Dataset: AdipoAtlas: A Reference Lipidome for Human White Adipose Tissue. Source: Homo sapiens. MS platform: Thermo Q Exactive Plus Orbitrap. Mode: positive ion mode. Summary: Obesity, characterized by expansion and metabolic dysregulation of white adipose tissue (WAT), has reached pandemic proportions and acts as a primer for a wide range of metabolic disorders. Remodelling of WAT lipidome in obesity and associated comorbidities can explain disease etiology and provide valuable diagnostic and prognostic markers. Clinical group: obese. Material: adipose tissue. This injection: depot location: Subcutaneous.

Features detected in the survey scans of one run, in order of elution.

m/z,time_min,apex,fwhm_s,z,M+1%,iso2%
304.300,5.83,8.2e5,12,1,25,-
214.085,5.83,6.8e5,4,-,-,-
141.000,5.84,3.3e6,104,-,-,-
214.084,5.84,9.3e5,10,-,-,-
496.340,5.86,2.3e6,15,1,28,-
579.390,5.87,6.0e5,22,2,81,-
466.338,5.89,6.0e5,11,-,-,-
103.956,5.93,1.3e6,32,-,-,-
159.030,5.93,6.6e5,201,-,-,-
422.311,5.97,7.3e5,11,-,-,-
314.305,5.97,6.3e5,11,1,27,-
482.405,5.98,6.0e5,28,-,-,-
336.287,6.00,5.7e5,12,-,-,-
125.986,6.00,1.3e6,252,-,-,-
214.084,6.00,7.7e5,11,-,-,-
214.084,6.05,9.2e5,20,-,-,-
329.245,6.06,6.6e5,9,1,24,-
289.253,6.06,1.2e6,9,-,-,-
100.076,6.08,5.6e6,4,-,-,-
403.361,6.08,5.1e6,12,1,25,3
400.342,6.08,2.2e6,12,1,26,-
228.232,6.08,1.1e6,10,1,16,-
378.285,6.08,7.0e5,13,1,19,23
100.076,6.12,5.8e6,5,-,-,-
438.379,6.12,7.6e5,30,-,-,-
214.095,6.14,1.1e6,25,-,-,-
199.189,6.15,1.6e6,57,-,-,-
220.935,6.16,8.9e5,279,-,-,-
529.400,6.17,4.6e6,12,1,26,4
100.076,6.18,5.6e6,2,-,-,-
275.258,6.18,5.8e5,17,-,-,-
394.353,6.19,8.2e5,29,-,-,-
273.221,6.20,8.2e5,13,1,21,-
512.416,6.20,6.9e5,10,1,30,-
308.259,6.20,6.7e5,9,1,23,-
100.076,6.24,5.4e6,4,-,-,-
102.092,6.24,3.0e6,42,-,-,-
306.300,6.24,1.0e6,53,-,-,-
570.385,6.24,6.0e5,11,2,62,-
289.274,6.25,1.3e6,53,1,20,-
350.327,6.25,9.2e5,49,-,-,-
114.092,6.25,1.2e6,237,-,-,-
199.189,6.26,1.4e6,2,-,-,-
468.390,6.26,1.3e6,9,1,24,-
548.372,6.28,9.1e5,11,1,19,-
518.322,6.30,2.0e6,15,1,30,-
424.363,6.31,2.1e6,9,-,-,-
331.304,6.31,6.0e5,10,-,-,-
526.359,6.31,1.5e6,9,2,50,-
214.085,6.32,8.7e5,29,-,-,-
330.300,6.35,2.9e6,9,-,-,-
352.282,6.35,2.8e6,10,1,22,2
504.346,6.35,2.0e6,10,1,22,-
380.337,6.37,3.1e6,9,1,21,-
363.310,6.37,8.6e5,9,1,26,-
426.358,6.38,2.9e6,12,1,28,5
482.333,6.38,2.3e6,10,2,51,-
504.847,6.38,1.0e6,10,-,-,-
305.248,6.38,5.5e5,30,1,30,-
199.189,6.39,1.6e6,15,-,-,-
118.065,6.41,2.2e6,15,-,-,-
103.956,6.41,1.2e6,15,-,-,-
460.319,6.43,2.0e6,9,2,58,-
379.238,6.43,8.0e5,9,1,29,-
506.361,6.43,7.5e5,10,2,50,-
336.311,6.44,3.9e6,9,1,23,2
319.284,6.44,2.3e6,9,1,21,-
336.326,6.44,6.9e5,11,1,26,-
858.578,6.46,6.7e5,10,1,53,16
275.258,6.48,5.1e6,9,1,19,2
292.285,6.48,2.7e6,9,1,19,-
118.065,6.48,2.1e6,5,-,-,-
438.306,6.49,1.2e6,11,2,52,-
484.348,6.49,9.8e5,10,2,54,-
376.263,6.51,6.0e5,9,-,-,-
531.406,6.52,1.4e6,13,-,-,-
462.335,6.52,1.3e6,10,2,59,-
814.552,6.52,7.2e5,11,1,52,18
214.085,6.53,7.8e5,5,-,-,-
358.295,6.55,6.8e5,9,-,-,-
770.526,6.56,8.8e5,10,1,37,14
551.381,6.57,4.4e6,11,1,27,5
528.393,6.57,2.1e6,12,-,-,-
440.322,6.57,1.3e6,10,2,50,-
619.369,6.57,7.4e5,12,1,32,-
214.084,6.57,7.0e5,9,-,-,-
118.065,6.57,2.2e6,15,-,-,-
367.246,6.58,6.7e5,10,1,24,-
105.954,6.58,6.2e5,333,-,-,-
548.301,6.60,8.9e5,10,1,37,8
531.274,6.61,1.3e6,10,1,41,9
726.499,6.62,7.8e5,10,1,44,-
418.309,6.63,8.0e5,9,2,50,-
522.356,6.63,4.8e6,13,1,31,-
818.583,6.63,7.3e5,8,-,-,-
544.338,6.63,6.7e5,12,1,31,-
102.092,6.65,2.6e6,24,-,-,-
371.219,6.66,1.0e6,9,-,-,-
682.473,6.66,6.8e5,9,-,-,-
774.557,6.67,1.0e6,8,-,-,-
